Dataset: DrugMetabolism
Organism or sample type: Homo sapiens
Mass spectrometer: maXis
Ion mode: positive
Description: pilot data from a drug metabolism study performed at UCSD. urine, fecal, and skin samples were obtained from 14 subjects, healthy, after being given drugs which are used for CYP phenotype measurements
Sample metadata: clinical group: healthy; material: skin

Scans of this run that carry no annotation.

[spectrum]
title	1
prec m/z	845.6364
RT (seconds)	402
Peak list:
87.0398 / 5 | 108.0877 / 10 | 118.0934 / 9 | 133.0608 / 5
195.1519 / 5 | 214.1525 / 8 | 233.1749 / 8 | 260.1436 / 7
281.2496 / 5 | 337.8905 / 6 | 376.3503 / 6 | 453.9957 / 5
542.3203 / 6 | 677.4399 / 8 | 795.5523 / 6 | 840.9249 / 7
841.5716 / 7 | 841.9111 / 12 | 842.6154 / 6 | 843.5631 / 10
843.6611 / 6 | 845.6307 / 100

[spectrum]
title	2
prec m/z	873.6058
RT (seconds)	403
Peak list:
87.0408 / 5 | 159.1367 / 4 | 216.1744 / 4 | 242.1819 / 4
244.1657 / 5 | 281.8651 / 4 | 331.2148 / 3 | 385.2302 / 3
389.3087 / 5 | 553.8618 / 3 | 561.3603 / 3 | 563.3735 / 3
715.0294 / 4 | 733.4894 / 3 | 794.0447 / 4 | 869.6473 / 4
869.7855 / 6 | 870.6619 / 14 | 871.1062 / 13 | 871.5804 / 4
871.6307 / 6 | 873.5989 / 100

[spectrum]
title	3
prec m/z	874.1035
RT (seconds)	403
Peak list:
117.0881 / 6 | 158.9801 / 3 | 236.1719 / 4 | 244.1569 / 6
273.1840 / 4 | 314.1903 / 4 | 331.2153 / 4 | 621.4403 / 4
764.5246 / 4 | 822.9172 / 4 | 826.0198 / 4 | 866.2734 / 4
867.0593 / 4 | 870.1445 / 5 | 870.6688 / 5 | 870.6934 / 6
871.1256 / 9 | 871.6387 / 7 | 872.1285 / 17 | 872.5541 / 7
872.6000 / 22 | 874.1052 / 100

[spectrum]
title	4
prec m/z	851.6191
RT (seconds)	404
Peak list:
87.0425 / 23 | 99.0779 / 39 | 101.1012 / 17 | 108.0802 / 41
115.0730 / 24 | 117.0888 / 24 | 137.1044 / 22 | 157.1217 / 26
159.1393 / 29 | 166.1267 / 55 | 175.1330 / 98 | 195.1504 / 32
204.1498 / 33 | 233.1735 / 100 | 234.1753 / 19 | 262.1944 / 56
273.1882 / 16 | 291.2194 / 44 | 367.2726 / 16 | 425.3091 / 19
599.4283 / 21 | 849.6237 / 21

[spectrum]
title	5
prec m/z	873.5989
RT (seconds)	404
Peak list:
99.0746 / 3 | 159.1403 / 4 | 215.1560 / 5 | 233.1769 / 5
235.1701 / 3 | 236.1708 / 5 | 273.1920 / 6 | 331.2328 / 4
389.2588 / 3 | 461.0607 / 3 | 563.3902 / 3 | 679.4567 / 3
822.2377 / 4 | 823.2513 / 4 | 865.0510 / 4 | 869.6633 / 4
871.1187 / 15 | 871.1855 / 3 | 871.6340 / 10 | 871.6847 / 6
871.9084 / 4 | 873.5972 / 100

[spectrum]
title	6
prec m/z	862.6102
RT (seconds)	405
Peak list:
81.0263 / 41 | 115.0770 / 34 | 117.0880 / 40 | 157.1182 / 36
175.1304 / 35 | 186.1245 / 44 | 206.1372 / 34 | 215.1425 / 46
233.1772 / 49 | 244.1650 / 100 | 273.1882 / 52 | 291.2201 / 56
302.2060 / 61 | 331.2253 / 36 | 389.2610 / 45 | 447.2889 / 41
563.3792 / 67 | 679.4576 / 40 | 737.4993 / 44 | 853.5858 / 46
858.5772 / 39 | 859.0719 / 40

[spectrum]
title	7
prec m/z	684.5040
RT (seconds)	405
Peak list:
87.0419 / 35 | 101.0900 / 18 | 108.0833 / 36 | 115.0728 / 29
117.0869 / 100 | 137.1035 / 14 | 159.1369 / 13 | 175.1301 / 81
176.1350 / 15 | 204.1408 / 15 | 217.1804 / 16 | 233.1737 / 56
307.2620 / 15 | 337.1143 / 22 | 366.1352 / 22 | 367.1415 / 16
367.2699 / 19 | 425.3148 / 14 | 522.7535 / 12 | 681.4747 / 18
681.5579 / 29 | 682.5591 / 21

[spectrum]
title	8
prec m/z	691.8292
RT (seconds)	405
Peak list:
99.0759 / 15 | 101.0551 / 17 | 101.0918 / 42 | 117.0883 / 100
133.0840 / 13 | 137.1066 / 61 | 159.1387 / 20 | 166.1266 / 29
175.1302 / 49 | 177.1123 / 13 | 186.1212 / 28 | 215.1598 / 15
224.1697 / 13 | 227.2067 / 12 | 233.1775 / 41 | 234.8359 / 12
291.2187 / 19 | 309.2435 / 12 | 313.1958 / 13 | 447.3019 / 14
487.3134 / 15 | 689.5134 / 16

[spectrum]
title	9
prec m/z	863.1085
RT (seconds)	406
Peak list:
81.0273 / 36 | 99.0778 / 28 | 101.0927 / 51 | 117.0883 / 72
157.1193 / 32 | 175.1321 / 100 | 186.1255 / 52 | 206.1421 / 27
215.1449 / 71 | 233.1727 / 60 | 244.1663 / 61 | 273.1862 / 61
302.2089 / 60 | 331.2303 / 33 | 389.2587 / 37 | 447.2902 / 28
505.3390 / 42 | 621.4312 / 34 | 679.4598 / 32 | 737.5073 / 40
853.5787 / 28 | 859.0852 / 35

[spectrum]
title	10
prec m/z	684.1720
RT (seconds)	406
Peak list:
87.0409 / 23 | 108.0835 / 70 | 117.0884 / 100 | 118.0921 / 27
137.1028 / 43 | 159.1336 / 15 | 166.1233 / 14 | 175.1323 / 93
193.1429 / 20 | 195.1484 / 16 | 204.1535 / 41 | 207.1477 / 17
224.1675 / 26 | 233.1753 / 62 | 291.2126 / 27 | 337.1068 / 24
366.1356 / 25 | 367.2675 / 16 | 483.3498 / 14 | 499.2583 / 13
680.5623 / 13 | 681.5638 / 29

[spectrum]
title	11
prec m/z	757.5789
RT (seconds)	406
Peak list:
81.0238 / 9 | 99.0775 / 10 | 108.0845 / 8 | 117.0880 / 15
133.0888 / 6 | 137.1055 / 7 | 175.1334 / 7 | 247.8367 / 7
305.8699 / 6 | 311.2930 / 6 | 344.8971 / 6 | 348.2191 / 6
389.2524 / 7 | 409.2609 / 10 | 411.3645 / 8 | 438.2841 / 9
547.5076 / 6 | 583.9123 / 7 | 716.4724 / 7 | 754.5969 / 10
755.6001 / 39 | 757.5743 / 100

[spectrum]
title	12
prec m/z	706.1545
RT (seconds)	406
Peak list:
99.0737 / 7 | 117.0872 / 14 | 151.1146 / 9 | 159.1369 / 10
175.1323 / 11 | 233.1764 / 5 | 243.1539 / 7 | 283.2676 / 9
365.1376 / 100 | 366.1424 / 20 | 373.2568 / 5 | 382.3584 / 9
425.3010 / 6 | 439.3843 / 6 | 480.0033 / 6 | 649.3926 / 6
668.9593 / 6 | 703.2548 / 6 | 703.4368 / 6 | 703.4931 / 8
704.5038 / 6 | 706.1467 / 48

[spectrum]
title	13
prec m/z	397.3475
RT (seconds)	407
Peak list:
85.0962 / 5 | 108.0867 / 5 | 109.1017 / 7 | 123.1129 / 8
157.0993 / 6 | 159.0756 / 6 | 173.1298 / 8 | 175.1425 / 6
176.1431 / 5 | 191.0185 / 9 | 209.0824 / 8 | 213.1667 / 6
254.1256 / 5 | 261.2568 / 21 | 283.1263 / 5 | 283.1823 / 5
300.1724 / 6 | 339.3098 / 5 | 378.0003 / 9 | 380.2393 / 5
395.3635 / 16 | 397.3507 / 100

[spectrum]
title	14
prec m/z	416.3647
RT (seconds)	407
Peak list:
85.0962 / 4 | 127.1516 / 3 | 150.0628 / 3 | 150.0872 / 4
151.0736 / 36 | 152.0787 / 6 | 155.1041 / 3 | 165.1248 / 4
177.0880 / 6 | 178.0872 / 3 | 191.1050 / 8 | 192.1146 / 3
220.1451 / 3 | 259.0995 / 3 | 297.1933 / 3 | 304.0926 / 4
315.1061 / 3 | 384.2341 / 3 | 396.4241 / 3 | 407.0041 / 3
414.4206 / 4 | 416.3651 / 100

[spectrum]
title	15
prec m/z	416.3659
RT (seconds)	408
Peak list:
123.0791 / 2 | 133.9880 / 2 | 149.0885 / 2 | 150.0683 / 7
151.0726 / 53 | 152.0800 / 7 | 159.0835 / 3 | 161.0968 / 2
166.0858 / 2 | 174.1020 / 2 | 177.0885 / 6 | 188.1085 / 3
191.1057 / 19 | 205.1203 / 3 | 219.1365 / 5 | 286.2195 / 2
354.3311 / 2 | 359.1859 / 2 | 392.1573 / 2 | 413.3219 / 2
414.3214 / 4 | 416.3648 / 100

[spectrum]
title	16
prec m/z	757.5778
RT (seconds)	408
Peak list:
87.0398 / 12 | 108.0824 / 10 | 115.0740 / 9 | 159.1315 / 6
207.1499 / 9 | 233.1363 / 6 | 236.1686 / 13 | 248.1601 / 9
283.2720 / 7 | 307.9605 / 7 | 352.2562 / 6 | 402.9323 / 7
408.7572 / 6 | 445.2811 / 7 | 487.3324 / 7 | 553.3707 / 7
753.6075 / 6 | 754.6108 / 8 | 755.4913 / 7 | 755.5930 / 11
755.8072 / 8 | 757.5847 / 100

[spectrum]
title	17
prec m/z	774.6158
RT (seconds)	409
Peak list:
117.0888 / 12 | 198.9973 / 8 | 199.1213 / 7 | 290.1530 / 7
309.2785 / 30 | 331.2293 / 6 | 337.1084 / 7 | 373.2228 / 7
448.3080 / 7 | 459.3996 / 7 | 612.9083 / 7 | 738.5547 / 7
770.6329 / 22 | 771.5291 / 19 | 771.6075 / 12 | 771.6719 / 11
771.7146 / 9 | 772.0316 / 25 | 772.5306 / 13 | 772.6105 / 10
772.6668 / 8 | 774.6146 / 100

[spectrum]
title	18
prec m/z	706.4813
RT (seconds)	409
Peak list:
108.0830 / 16 | 115.0675 / 13 | 117.0888 / 21 | 133.0792 / 8
137.1057 / 8 | 157.1217 / 7 | 175.1298 / 9 | 176.1306 / 9
217.1807 / 7 | 227.2098 / 8 | 233.1704 / 24 | 234.1831 / 9
267.1782 / 11 | 283.2635 / 27 | 309.2680 / 7 | 317.2611 / 8
351.8028 / 12 | 365.1375 / 100 | 366.1394 / 25 | 447.2975 / 12
496.3194 / 16 | 706.4826 / 76

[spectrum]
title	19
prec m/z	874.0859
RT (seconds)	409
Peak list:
117.0893 / 33 | 159.1391 / 35 | 175.1310 / 72 | 176.1362 / 41
186.1218 / 37 | 198.0962 / 40 | 331.7254 / 37 | 349.2547 / 44
351.2157 / 33 | 379.1568 / 41 | 423.7133 / 33 | 447.2983 / 41
498.3629 / 55 | 621.4063 / 51 | 679.4659 / 37 | 820.5751 / 43
822.2289 / 61 | 822.5632 / 60 | 870.6199 / 63 | 871.1238 / 100
871.6290 / 42 | 872.1401 / 57

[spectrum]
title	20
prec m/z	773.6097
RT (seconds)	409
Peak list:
117.0912 / 10 | 133.0835 / 8 | 174.0637 / 6 | 194.9962 / 7
237.1931 / 5 | 268.0916 / 6 | 283.2702 / 6 | 297.2850 / 6
307.2628 / 7 | 309.2746 / 6 | 601.4174 / 5 | 658.8456 / 5
769.6057 / 18 | 769.6786 / 21 | 770.6217 / 27 | 770.6760 / 35
771.5403 / 21 | 771.6043 / 10 | 771.6705 / 15 | 771.7798 / 5
772.0302 / 15 | 773.6086 / 100

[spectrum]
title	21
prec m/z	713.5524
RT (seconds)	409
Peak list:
99.0751 / 9 | 115.0703 / 5 | 117.0925 / 7 | 137.1042 / 9
155.1471 / 5 | 157.1015 / 5 | 159.1385 / 8 | 175.1306 / 7
177.1183 / 5 | 186.1226 / 5 | 227.1266 / 7 | 232.1386 / 6
233.1696 / 7 | 264.1804 / 9 | 278.8167 / 7 | 349.1954 / 10
360.2560 / 6 | 387.2374 / 6 | 396.2983 / 6 | 409.3849 / 6
711.5721 / 58 | 713.5563 / 100

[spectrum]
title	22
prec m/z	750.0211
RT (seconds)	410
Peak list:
159.1376 / 25 | 166.1291 / 9 | 175.1429 / 10 | 177.1091 / 10
227.2014 / 16 | 233.1717 / 8 | 242.8313 / 9 | 244.1635 / 13
253.8438 / 13 | 262.2008 / 11 | 302.7156 / 8 | 389.2383 / 10
411.3331 / 9 | 447.2937 / 23 | 563.3821 / 19 | 600.3989 / 8
679.4790 / 14 | 691.5721 / 8 | 746.5967 / 10 | 748.3843 / 8
748.5178 / 12 | 750.0283 / 100

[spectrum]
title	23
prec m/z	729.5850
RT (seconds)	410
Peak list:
87.0761 / 11 | 101.0905 / 6 | 117.0889 / 18 | 137.1049 / 3
159.1365 / 25 | 175.1322 / 11 | 196.1521 / 3 | 217.1818 / 12
223.1281 / 4 | 233.1790 / 5 | 337.2048 / 4 | 349.2680 / 3
513.8428 / 3 | 598.3732 / 3 | 685.4300 / 10 | 686.4351 / 3
716.1356 / 3 | 725.5843 / 12 | 726.5983 / 29 | 727.2031 / 3
727.5898 / 9 | 729.5811 / 100

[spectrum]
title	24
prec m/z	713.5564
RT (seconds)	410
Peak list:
101.0932 / 9 | 117.0862 / 16 | 155.0865 / 5 | 167.1349 / 4
176.1184 / 6 | 204.2509 / 5 | 228.1978 / 5 | 233.1741 / 7
240.8499 / 5 | 273.2216 / 4 | 291.2303 / 5 | 292.2290 / 4
389.2205 / 6 | 397.4748 / 4 | 453.7708 / 4 | 455.3554 / 4
545.3763 / 5 | 550.5234 / 5 | 711.1140 / 8 | 711.4677 / 5
711.5714 / 78 | 713.5540 / 100

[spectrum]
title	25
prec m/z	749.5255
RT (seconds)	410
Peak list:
117.0992 / 8 | 133.0859 / 16 | 175.1293 / 13 | 176.7838 / 7
178.1225 / 10 | 186.1199 / 11 | 215.1465 / 11 | 227.1214 / 6
227.2008 / 15 | 236.1620 / 7 | 255.1617 / 7 | 283.2589 / 9
291.2163 / 13 | 309.2800 / 8 | 427.2949 / 7 | 465.3347 / 7
621.4340 / 7 | 669.4769 / 7 | 747.0357 / 13 | 747.5095 / 11
747.5580 / 9 | 749.5179 / 100

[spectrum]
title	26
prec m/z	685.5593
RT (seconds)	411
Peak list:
99.0767 / 8 | 101.0914 / 10 | 108.0822 / 14 | 115.0760 / 13
117.0885 / 60 | 118.0900 / 8 | 157.1216 / 12 | 159.1369 / 6
166.1230 / 19 | 175.1308 / 43 | 204.1584 / 6 | 217.1774 / 8
233.1779 / 20 | 283.2644 / 7 | 283.2924 / 6 | 284.2722 / 6
349.2633 / 9 | 367.2796 / 5 | 463.3904 / 5 | 682.4117 / 7
683.5157 / 8 | 685.5540 / 100

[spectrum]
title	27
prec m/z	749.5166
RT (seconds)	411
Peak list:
80.0544 / 7 | 89.0545 / 9 | 104.0746 / 7 | 117.0889 / 14
159.1368 / 15 | 166.1277 / 13 | 175.1308 / 20 | 195.1468 / 8
206.1379 / 16 | 207.1473 / 14 | 215.1446 / 9 | 225.1762 / 8
226.0397 / 7 | 233.1709 / 28 | 270.0450 / 7 | 283.2692 / 10
334.7660 / 8 | 360.9005 / 9 | 572.4027 / 11 | 747.5321 / 20
747.7335 / 8 | 749.5188 / 100

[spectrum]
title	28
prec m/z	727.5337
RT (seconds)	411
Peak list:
101.0943 / 8 | 103.0725 / 6 | 117.0873 / 44 | 159.1359 / 31
160.1358 / 9 | 243.1545 / 7 | 291.2130 / 6 | 375.9292 / 5
397.3926 / 8 | 398.3858 / 7 | 496.2724 / 6 | 608.3906 / 9
626.0432 / 5 | 663.4407 / 5 | 664.4550 / 13 | 685.4322 / 8
707.6057 / 5 | 724.4960 / 8 | 724.5649 / 7 | 725.3793 / 6
725.5931 / 100 | 727.5388 / 6

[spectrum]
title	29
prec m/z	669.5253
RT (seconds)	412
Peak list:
83.0811 / 6 | 239.0991 / 5 | 264.2606 / 7 | 295.8779 / 6
303.0305 / 5 | 309.3308 / 6 | 311.2949 / 6 | 316.7088 / 5
325.6770 / 6 | 329.1812 / 5 | 357.1405 / 5 | 365.1456 / 9
401.2349 / 8 | 437.3334 / 5 | 507.4094 / 5 | 602.0499 / 6
653.9975 / 5 | 666.4740 / 6 | 666.6356 / 16 | 667.3821 / 6
667.5506 / 45 | 669.5244 / 100

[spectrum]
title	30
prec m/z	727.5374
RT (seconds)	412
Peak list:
101.0919 / 31 | 117.0898 / 36 | 123.0911 / 7 | 126.0611 / 7
133.0862 / 11 | 159.1360 / 20 | 175.1329 / 9 | 217.1785 / 12
233.1771 / 9 | 234.1707 / 8 | 244.1600 / 8 | 299.2616 / 8
309.2879 / 9 | 310.2845 / 8 | 411.3645 / 9 | 553.3247 / 8
604.3605 / 7 | 608.3923 / 12 | 664.4479 / 17 | 717.4416 / 7
725.4891 / 9 | 725.5923 / 100
